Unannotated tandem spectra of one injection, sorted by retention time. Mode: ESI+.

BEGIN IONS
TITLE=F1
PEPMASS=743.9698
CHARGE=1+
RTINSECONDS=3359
183.9810 100
287.2641 22
415.6750 51
473.0530 22
499.6720 21
515.5930 21
528.1381 23
540.9641 41
541.8911 62
623.9221 27
END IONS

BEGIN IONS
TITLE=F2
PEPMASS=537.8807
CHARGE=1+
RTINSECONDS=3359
283.0240 14
299.0570 39
300.1210 20
301.0190 33
383.7900 46
411.7350 100
417.0341 22
453.8680 43
477.6620 19
495.8120 42
END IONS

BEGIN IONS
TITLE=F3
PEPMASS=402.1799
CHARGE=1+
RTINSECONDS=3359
99.1020 100
100.0151 29
221.1630 23
222.1710 28
224.9850 60
225.9760 47
239.0670 28
240.0310 34
296.1160 55
299.9180 23
END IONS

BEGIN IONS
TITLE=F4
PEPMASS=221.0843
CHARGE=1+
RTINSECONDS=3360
57.0200 5
73.0601 27
73.9660 6
75.0691 13
81.0250 5
91.1031 31
93.0421 15
149.0331 100
176.9710 9
209.0610 13
END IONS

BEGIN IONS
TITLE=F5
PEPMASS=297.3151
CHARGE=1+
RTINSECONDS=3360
54.8910 40
56.9911 27
68.9921 17
71.0420 17
72.9370 22
80.9840 24
91.0450 27
225.0450 31
225.9390 14
227.0161 100
END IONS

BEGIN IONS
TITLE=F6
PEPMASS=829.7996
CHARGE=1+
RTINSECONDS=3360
81.0580 7
184.0851 35
225.2420 10
523.4680 35
524.2970 4
570.5870 100
624.4890 4
645.7870 7
646.5230 12
770.5670 5
END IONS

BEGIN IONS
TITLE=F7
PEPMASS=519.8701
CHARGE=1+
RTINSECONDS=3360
148.9811 12
299.9760 17
358.8600 10
421.4820 13
425.4571 9
435.7200 9
460.1230 12
477.7150 100
495.6770 49
496.1380 38
END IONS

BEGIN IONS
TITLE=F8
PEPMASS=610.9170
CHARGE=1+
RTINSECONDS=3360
240.0781 14
286.0070 13
300.0140 13
355.0980 84
356.0520 100
415.8810 11
426.6590 12
468.8281 25
510.8930 22
514.7391 15
END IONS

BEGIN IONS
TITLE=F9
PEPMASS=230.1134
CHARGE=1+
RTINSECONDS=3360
99.9890 100
101.1370 53
113.0631 50
114.0770 40
156.0780 61
169.9800 56
184.0800 72
193.9490 35
202.0801 34
212.0910 57
END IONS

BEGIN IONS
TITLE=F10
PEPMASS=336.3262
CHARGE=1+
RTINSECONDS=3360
56.9950 61
69.0041 66
81.0581 59
95.0301 70
97.1111 62
100.0881 74
121.0190 56
123.1190 65
149.0560 100
319.3360 67
END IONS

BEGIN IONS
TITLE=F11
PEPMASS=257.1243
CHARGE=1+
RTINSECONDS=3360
54.9380 32
56.9781 100
68.9870 45
71.0730 47
81.0860 36
96.9910 31
109.0970 36
183.0590 67
211.0870 33
229.1180 34
END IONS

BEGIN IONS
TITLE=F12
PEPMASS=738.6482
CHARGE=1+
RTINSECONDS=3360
86.0280 6
184.0721 100
185.0411 12
383.0030 3
534.8370 9
556.1300 3
615.6910 5
616.8330 3
696.5700 3
721.5870 8
END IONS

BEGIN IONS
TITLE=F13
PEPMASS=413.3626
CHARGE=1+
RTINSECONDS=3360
56.8930 39
70.9890 67
83.0441 46
85.0680 44
102.1180 100
111.0860 98
129.0520 66
355.4081 36
358.0890 36
385.8210 50
END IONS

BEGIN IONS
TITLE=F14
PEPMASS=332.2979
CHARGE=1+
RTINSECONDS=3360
57.0160 21
97.0740 24
98.9360 17
148.9231 89
228.9590 20
229.8680 17
272.1620 22
314.3300 16
315.1880 22
332.2981 100
END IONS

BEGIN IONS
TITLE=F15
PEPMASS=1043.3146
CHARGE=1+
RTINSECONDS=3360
356.8080 20
384.7641 46
400.7220 25
426.8500 55
468.8590 48
510.8520 42
525.9221 44
552.9990 100
553.4031 23
584.9220 22
END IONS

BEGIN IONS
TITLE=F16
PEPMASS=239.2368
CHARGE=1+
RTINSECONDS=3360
57.0250 30
72.9660 44
88.9680 22
91.0800 59
95.0970 16
105.0531 28
109.1121 10
123.0210 14
163.0380 11
221.1111 100
END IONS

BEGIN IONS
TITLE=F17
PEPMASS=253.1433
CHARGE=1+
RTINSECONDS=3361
56.9460 81
68.9850 37
80.9921 28
95.0540 42
99.0220 100
123.0610 50
140.9970 76
179.1301 44
197.1310 89
229.0010 38
END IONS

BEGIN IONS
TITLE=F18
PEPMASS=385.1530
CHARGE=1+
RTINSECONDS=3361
72.9660 27
149.0510 30
221.1190 30
223.0490 51
225.0370 64
226.0420 32
227.0000 100
240.9671 33
300.9430 28
358.7050 47
END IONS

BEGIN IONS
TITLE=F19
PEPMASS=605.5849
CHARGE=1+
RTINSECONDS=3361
81.0841 19
96.9891 19
264.1490 19
265.2580 20
299.2940 100
346.2950 100
415.7570 17
430.8881 22
457.9570 18
570.6380 77
END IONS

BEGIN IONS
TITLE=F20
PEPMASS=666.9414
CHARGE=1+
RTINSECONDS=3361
147.1260 11
369.4380 100
416.7321 10
458.8300 24
473.9140 12
500.8040 21
515.8470 30
529.8331 11
542.9330 26
624.8110 19
END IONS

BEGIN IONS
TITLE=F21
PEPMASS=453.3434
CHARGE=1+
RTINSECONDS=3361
71.0760 10
209.0580 16
210.1960 34
226.1730 12
307.1951 8
326.1721 8
336.3900 9
383.8591 10
411.1301 8
435.3950 100
END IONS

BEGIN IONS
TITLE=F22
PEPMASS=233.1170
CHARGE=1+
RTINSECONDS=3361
56.9290 100
58.9930 40
121.0670 51
163.0661 27
173.0060 30
177.0851 54
187.0491 29
191.1690 24
205.0751 26
215.1400 33
END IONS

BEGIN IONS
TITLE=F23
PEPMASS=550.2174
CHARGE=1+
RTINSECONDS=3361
223.0330 4
225.0360 4
239.0461 4
240.0081 6
241.1210 6
356.7190 27
384.7380 100
426.7751 62
468.8820 36
510.9630 18
END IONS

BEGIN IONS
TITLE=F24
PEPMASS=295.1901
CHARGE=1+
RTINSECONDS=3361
57.0110 9
73.0461 22
73.9801 7
87.0720 8
91.0561 24
91.9430 10
225.0250 47
226.0780 100
227.1350 8
228.0460 20
END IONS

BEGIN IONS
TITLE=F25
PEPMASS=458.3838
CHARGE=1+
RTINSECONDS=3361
88.0130 55
127.1681 100
153.0450 33
181.1891 45
185.0421 37
199.1440 28
203.1440 49
308.2500 88
358.3841 26
440.0670 14
END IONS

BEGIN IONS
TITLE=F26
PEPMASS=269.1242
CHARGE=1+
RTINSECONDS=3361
55.0251 35
57.0620 15
69.0250 6
71.0250 4
83.0980 6
95.1100 4
97.1320 7
98.9781 100
195.1411 4
213.1611 5
END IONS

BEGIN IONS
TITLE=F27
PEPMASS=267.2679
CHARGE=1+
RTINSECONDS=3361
56.9771 100
69.0070 19
95.0110 17
97.0551 23
109.0270 20
123.0840 14
149.0150 18
151.0080 20
165.1310 17
267.2680 20
END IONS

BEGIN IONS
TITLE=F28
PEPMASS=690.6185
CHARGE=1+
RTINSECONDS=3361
109.0591 34
161.0980 28
369.2160 43
370.3000 100
483.8281 28
507.9990 37
508.8751 29
523.1230 30
549.9020 96
554.9420 33
END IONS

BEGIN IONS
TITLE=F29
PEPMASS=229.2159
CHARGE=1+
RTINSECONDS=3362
54.9860 13
68.9191 31
83.0840 14
95.0940 12
100.0930 100
105.0900 11
107.9950 13
114.1031 14
115.0350 9
151.0040 13
END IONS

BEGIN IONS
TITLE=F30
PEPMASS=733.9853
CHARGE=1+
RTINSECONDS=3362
184.1101 100
184.8461 33
384.7050 33
411.8071 31
468.8840 44
510.6680 37
522.8221 34
549.9440 67
583.0970 31
658.8920 32
END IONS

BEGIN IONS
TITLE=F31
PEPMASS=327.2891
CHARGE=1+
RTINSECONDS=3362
56.9280 19
95.0960 11
98.9130 100
153.0570 29
175.0941 13
215.0030 9
229.1041 10
233.0340 42
251.0371 18
285.1360 8
END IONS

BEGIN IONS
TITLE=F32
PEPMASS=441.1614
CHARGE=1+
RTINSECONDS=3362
58.9600 19
99.0481 24
100.0620 9
102.1290 12
356.4200 13
357.6890 21
358.0660 17
371.8320 100
382.1721 11
399.6970 36
END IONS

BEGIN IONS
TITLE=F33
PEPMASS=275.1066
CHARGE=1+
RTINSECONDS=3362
56.9260 11
95.0870 15
105.0400 100
133.1480 9
148.8890 8
197.0560 47
205.1480 10
215.0910 9
233.2270 9
257.1400 10
END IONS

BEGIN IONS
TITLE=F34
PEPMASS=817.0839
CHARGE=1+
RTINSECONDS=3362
184.0131 100
355.7440 44
425.7591 31
509.7810 29
524.9070 36
525.7991 29
537.0490 31
552.0640 97
620.8021 32
757.0811 34
END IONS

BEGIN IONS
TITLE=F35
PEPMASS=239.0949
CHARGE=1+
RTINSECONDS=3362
56.9570 59
83.0370 18
89.1040 23
91.0270 23
97.0420 24
142.0930 22
180.1020 18
195.0770 24
212.1891 19
222.0981 100
END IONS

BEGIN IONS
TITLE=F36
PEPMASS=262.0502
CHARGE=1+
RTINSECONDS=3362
56.9450 11
85.0601 10
99.0860 38
156.1780 8
158.9440 14
159.8410 23
177.9400 100
202.0181 14
206.0250 7
217.7961 10
END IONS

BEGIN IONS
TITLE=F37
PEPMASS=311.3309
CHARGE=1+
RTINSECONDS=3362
56.9100 9
69.0020 3
71.0561 4
72.9911 20
90.9250 20
221.0750 82
224.9530 48
226.9980 8
239.1541 100
293.2261 4
END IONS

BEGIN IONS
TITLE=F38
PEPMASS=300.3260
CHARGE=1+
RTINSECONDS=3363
56.9730 100
71.0260 79
85.1021 28
86.0120 29
111.0850 26
120.9860 28
123.0810 25
216.0130 24
281.9140 35
283.9761 24
END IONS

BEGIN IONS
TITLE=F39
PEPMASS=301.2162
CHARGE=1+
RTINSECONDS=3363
109.0140 65
113.0050 100
121.1550 43
133.0450 62
211.2250 46
213.0470 75
255.0210 41
259.1121 59
273.1600 61
283.0481 62
END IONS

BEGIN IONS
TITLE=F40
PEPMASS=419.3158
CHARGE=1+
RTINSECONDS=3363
57.0450 66
71.0111 55
85.0860 35
121.0570 27
149.0130 65
150.0320 40
171.0500 64
172.0290 100
360.8470 19
385.1420 20
END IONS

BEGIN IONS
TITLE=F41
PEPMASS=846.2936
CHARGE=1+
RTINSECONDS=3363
166.9290 38
221.1290 73
225.1011 97
226.9951 39
239.1250 100
294.9980 46
299.0200 54
312.7970 27
369.0750 28
574.1170 19
END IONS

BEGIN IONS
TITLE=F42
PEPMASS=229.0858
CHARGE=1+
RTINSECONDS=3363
54.9550 4
69.0300 13
88.0560 4
100.1021 100
114.0431 14
114.9930 6
142.1140 3
END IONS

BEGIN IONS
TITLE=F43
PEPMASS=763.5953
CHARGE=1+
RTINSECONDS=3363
184.1070 100
185.2181 11
186.0220 30
206.0501 11
455.0410 12
497.6970 8
514.7111 12
580.5170 11
639.5110 35
703.5131 27
END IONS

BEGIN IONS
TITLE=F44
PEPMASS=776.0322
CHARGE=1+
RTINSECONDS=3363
384.7761 54
426.8600 63
468.8920 65
483.8660 34
510.9240 100
514.8740 58
542.9420 60
578.9130 55
606.0211 46
716.0240 63
END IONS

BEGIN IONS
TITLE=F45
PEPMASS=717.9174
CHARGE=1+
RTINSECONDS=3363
386.7770 69
428.8491 100
443.7931 38
470.8860 75
512.9260 86
516.8430 54
523.8830 47
544.8840 37
581.0311 41
607.8980 58
END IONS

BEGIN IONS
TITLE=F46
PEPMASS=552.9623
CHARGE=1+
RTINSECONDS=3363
220.9550 3
222.1830 3
223.1610 2
240.0010 3
356.7580 24
383.6710 6
384.7250 100
426.8250 68
468.8590 38
510.8820 20
END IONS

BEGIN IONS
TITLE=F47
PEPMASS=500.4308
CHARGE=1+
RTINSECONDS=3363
58.9230 3
74.0331 100
102.1190 3
117.0950 3
174.9590 3
203.1550 10
356.7721 4
384.7190 3
385.0540 3
444.1800 3
END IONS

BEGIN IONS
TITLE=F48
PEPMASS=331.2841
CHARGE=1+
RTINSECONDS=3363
56.9650 15
71.0090 12
72.9881 8
85.0070 10
99.0581 100
108.9940 12
117.0451 13
228.9730 8
271.0911 10
313.0731 8
END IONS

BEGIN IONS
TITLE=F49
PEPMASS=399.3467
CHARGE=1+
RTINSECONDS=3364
56.9750 38
88.0820 27
221.0100 21
249.2180 55
267.2000 66
277.1370 59
295.1750 30
356.8180 70
358.7711 50
372.7420 100
END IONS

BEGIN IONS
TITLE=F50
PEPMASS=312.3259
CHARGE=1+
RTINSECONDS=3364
56.9040 74
165.1190 41
221.0770 57
221.9880 71
224.9460 31
226.0511 35
239.1140 46
240.0520 90
249.1770 100
267.1591 57
END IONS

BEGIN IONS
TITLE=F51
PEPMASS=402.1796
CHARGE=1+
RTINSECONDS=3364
57.0300 76
71.0550 84
148.9650 100
223.1201 53
225.9520 78
227.1230 67
227.9020 48
297.9311 46
363.1521 56
387.2070 48
END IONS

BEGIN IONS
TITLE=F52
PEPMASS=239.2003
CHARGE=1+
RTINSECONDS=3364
44.9071 39
56.9920 41
72.9891 41
81.0150 12
89.0221 21
91.0260 70
104.9540 32
109.1060 14
123.0740 11
221.0891 100
END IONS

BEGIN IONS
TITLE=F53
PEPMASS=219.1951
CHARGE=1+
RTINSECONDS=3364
56.9990 8
72.9951 100
91.0591 97
95.0430 9
105.0770 4
137.0350 8
161.0291 6
165.0210 9
179.0851 11
193.1160 4
END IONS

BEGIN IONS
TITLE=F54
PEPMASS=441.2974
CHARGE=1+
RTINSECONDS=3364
54.9521 2
71.0560 4
95.0470 4
99.0151 100
102.1010 3
181.0420 6
315.0180 3
352.1581 27
381.2270 7
441.2990 43
END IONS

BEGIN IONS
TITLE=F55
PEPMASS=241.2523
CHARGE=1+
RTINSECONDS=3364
54.8991 72
56.9880 94
69.0750 65
71.0590 40
95.1150 52
97.0200 37
104.9680 44
185.0470 59
198.9980 37
223.1500 100
END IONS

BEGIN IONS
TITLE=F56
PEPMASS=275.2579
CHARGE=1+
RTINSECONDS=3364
56.9790 11
83.0631 6
89.0240 6
95.0590 8
104.9731 100
149.1611 9
177.1030 6
187.0240 7
197.0170 51
257.1970 20
END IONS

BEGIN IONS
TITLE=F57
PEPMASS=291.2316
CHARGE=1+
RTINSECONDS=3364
95.0880 8
104.9200 15
121.0340 100
122.9940 10
179.0790 7
197.0360 49
213.0781 10
231.1231 12
249.0691 9
273.1690 9
END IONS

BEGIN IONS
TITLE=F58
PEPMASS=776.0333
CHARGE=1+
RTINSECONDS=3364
386.7660 42
470.9630 34
485.8440 28
512.8020 100
516.7650 21
528.8750 26
544.8130 46
580.8700 51
717.7730 33
718.1190 28
END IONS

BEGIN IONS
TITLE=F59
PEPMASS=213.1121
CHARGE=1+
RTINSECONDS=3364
54.9680 59
56.9601 76
68.9940 100
94.9830 31
99.0521 48
109.1041 29
111.0101 41
141.1510 30
157.0000 49
170.9870 29
END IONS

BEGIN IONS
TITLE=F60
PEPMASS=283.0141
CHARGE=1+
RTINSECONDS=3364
54.9271 10
88.0390 34
142.0630 100
END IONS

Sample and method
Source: Homo sapiens
Acquired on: Orbitrap Eclipse
Method: MS/MS in quadrupole linear ion trap
Material: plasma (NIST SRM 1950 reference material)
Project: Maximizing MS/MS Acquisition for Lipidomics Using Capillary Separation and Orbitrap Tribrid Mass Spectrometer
